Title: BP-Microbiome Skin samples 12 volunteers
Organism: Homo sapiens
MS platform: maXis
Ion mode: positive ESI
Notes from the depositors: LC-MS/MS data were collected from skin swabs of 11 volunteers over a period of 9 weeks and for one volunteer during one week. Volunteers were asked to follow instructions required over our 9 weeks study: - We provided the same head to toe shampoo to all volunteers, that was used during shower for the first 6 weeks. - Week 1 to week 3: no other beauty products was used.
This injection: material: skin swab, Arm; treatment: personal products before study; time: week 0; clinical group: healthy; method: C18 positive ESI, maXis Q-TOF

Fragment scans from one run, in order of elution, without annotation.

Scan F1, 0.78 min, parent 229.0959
# mass,RA
86.0960,69
95.0844,81
105.9383,73
116.0686,100
128.9604,74
145.9306,77
163.9673,79
179.9986,86
182.0903,80
182.9874,73
188.1378,91
193.0033,93
196.0865,69
211.0224,76

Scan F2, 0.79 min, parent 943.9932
# mass,RA
114.1002,30
169.9831,29
492.0845,20
503.6971,28
581.9041,19
619.3995,23
653.8093,29
662.9959,30
713.3904,23
773.3673,33
843.6741,24
848.5081,20
849.9390,20
944.0053,100

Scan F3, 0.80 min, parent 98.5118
# mass,RA
87.0040,100
98.5128,45

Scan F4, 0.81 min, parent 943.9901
# mass,RA
399.8304,19
541.8982,14
566.8630,15
569.9483,21
583.7176,18
588.8776,19
655.7772,22
720.5169,30
759.7939,18
779.9814,14
796.4904,16
823.7217,21
865.4242,19
943.9918,100

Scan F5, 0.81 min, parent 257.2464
# mass,RA
93.0656,26
99.0839,43
123.0870,39
133.0810,23
135.0929,34
153.1229,35
168.9168,37
176.9364,22
183.0975,27
223.0370,32
237.9074,31
239.1487,38
240.1510,41
257.2433,100

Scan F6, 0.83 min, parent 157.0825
# mass,RA
95.0591,15
97.0640,20
99.0462,28
99.0779,14
110.0699,18
112.0854,15
121.9670,20
138.9627,19
139.9863,25
157.0827,100

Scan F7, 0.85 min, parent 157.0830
# mass,RA
95.0805,8
110.0700,12
112.0855,24
121.0992,16
129.1004,9
135.0188,16
135.1531,5
139.0846,16
157.0820,100

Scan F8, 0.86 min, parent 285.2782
# mass,RA
89.0635,90
121.0992,92
138.0620,66
152.0621,69
158.8079,100
168.1478,62
205.1809,76
228.1187,73
229.2189,70
260.8816,68
261.2509,97
268.0681,66
269.0682,69
269.1009,65

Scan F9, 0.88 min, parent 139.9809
# mass,RA
79.1144,15
82.0248,22
84.9562,17
95.0825,19
98.9554,19
111.0944,15
116.9687,19
117.9744,18
121.0402,13
121.9723,34
123.1202,14
126.9630,20
133.9540,14
139.9823,100

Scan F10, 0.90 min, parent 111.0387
# mass,RA
81.9417,41
87.0011,57
88.0231,17
89.0200,43
99.0151,100
100.0559,33

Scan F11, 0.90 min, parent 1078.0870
# mass,RA
157.0827,100
158.0837,10
225.1022,8
228.1186,13
290.8370,8
715.8715,10
762.9151,8
849.8920,11
889.0043,10
890.2554,13
894.7274,6
1032.8105,13
1036.8009,5
1074.5195,8

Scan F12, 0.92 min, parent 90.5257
# mass,RA
88.0212,100

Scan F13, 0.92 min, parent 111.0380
# mass,RA
87.0030,74
88.0203,71
91.0287,63
96.0077,69
97.0187,76
97.0294,100
99.0138,68
99.1096,17
104.9136,13

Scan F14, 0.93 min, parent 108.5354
# mass,RA
87.0040,100
96.0658,13
98.0103,50

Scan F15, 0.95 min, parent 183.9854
# mass,RA
86.9539,26
97.9683,57
113.9630,63
115.9443,23
128.0116,27
137.0175,28
141.9579,35
143.9575,28
152.0620,28
157.9922,23
159.9666,100
161.0680,30
162.0085,37
180.0198,23

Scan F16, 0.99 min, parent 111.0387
# mass,RA
79.0171,100
87.0052,60
88.0211,69
98.0359,21
99.0151,84
100.0321,65

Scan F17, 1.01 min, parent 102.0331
# mass,RA
79.0206,37
88.0230,100
90.9567,14
97.0248,48
100.0320,43

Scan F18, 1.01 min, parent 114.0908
# mass,RA
95.0843,18
114.0899,100

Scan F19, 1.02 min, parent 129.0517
# mass,RA
97.0287,71
98.8623,30
112.8951,8
129.0551,100

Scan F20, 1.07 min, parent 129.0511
# mass,RA
84.0455,57
99.9803,37
106.0303,65
111.0461,100
126.9455,23
129.0485,62

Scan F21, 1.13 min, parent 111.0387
# mass,RA
87.0030,57
89.9075,47
96.0113,53
97.0288,41
99.0117,100
100.0102,41
109.0359,23
111.0420,45

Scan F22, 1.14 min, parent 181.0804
# mass,RA
95.0495,39
97.9699,100
113.9602,59
115.9808,44
139.9793,34
141.9576,96
143.9943,70
144.9644,35
146.0242,43
157.9879,51
163.0383,58
163.0572,36
163.9596,39
164.0385,55

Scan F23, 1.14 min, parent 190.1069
# mass,RA
116.0771,56
120.9745,35
125.9888,45
126.9546,42
130.0868,59
139.9817,44
149.9661,41
160.0529,43
167.9592,100
167.9640,50
167.9753,45
169.0409,49
171.9402,35
190.1070,47

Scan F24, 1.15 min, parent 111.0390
# mass,RA
87.0044,42
88.0205,65
90.0037,33
91.0269,10
96.0089,100
97.0092,28
97.0267,34
99.0151,33
100.0121,30
109.0380,33

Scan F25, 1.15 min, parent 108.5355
# mass,RA
86.0056,76
87.0022,70
87.0226,100
90.9453,62
96.0099,89
98.0113,74
100.1135,39

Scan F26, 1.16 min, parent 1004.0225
# mass,RA
82.0245,17
227.0720,17
283.1053,16
369.8663,21
529.8876,17
548.8434,20
591.9113,22
703.8172,23
835.9655,17
916.9844,15
921.9755,14
943.9875,100
945.0049,22
947.0182,15

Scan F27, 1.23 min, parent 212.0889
# mass,RA
109.0317,46
125.9888,100
130.0824,35
137.1037,26
149.9369,18
151.0294,49
169.9908,35
170.9797,28
189.9937,38
190.9842,27
194.1427,44
194.9773,29
195.1239,41
212.0889,34

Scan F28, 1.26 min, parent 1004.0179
# mass,RA
418.0237,26
464.9945,29
556.4138,28
572.8232,41
638.7037,30
663.9374,28
690.9344,26
766.3671,32
819.6589,26
943.9827,100
945.0007,26
946.0026,36
978.9781,29
995.8000,26

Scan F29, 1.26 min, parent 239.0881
# mass,RA
84.9598,21
85.0661,26
85.1046,38
87.0522,20
97.1004,29
111.0419,24
121.0379,26
124.1258,33
132.8954,17
149.0108,27
172.0914,33
205.0982,36
220.9075,33
239.0883,100

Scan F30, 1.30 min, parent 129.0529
# mass,RA
79.0136,7
83.0703,28
106.0324,8
129.0530,100
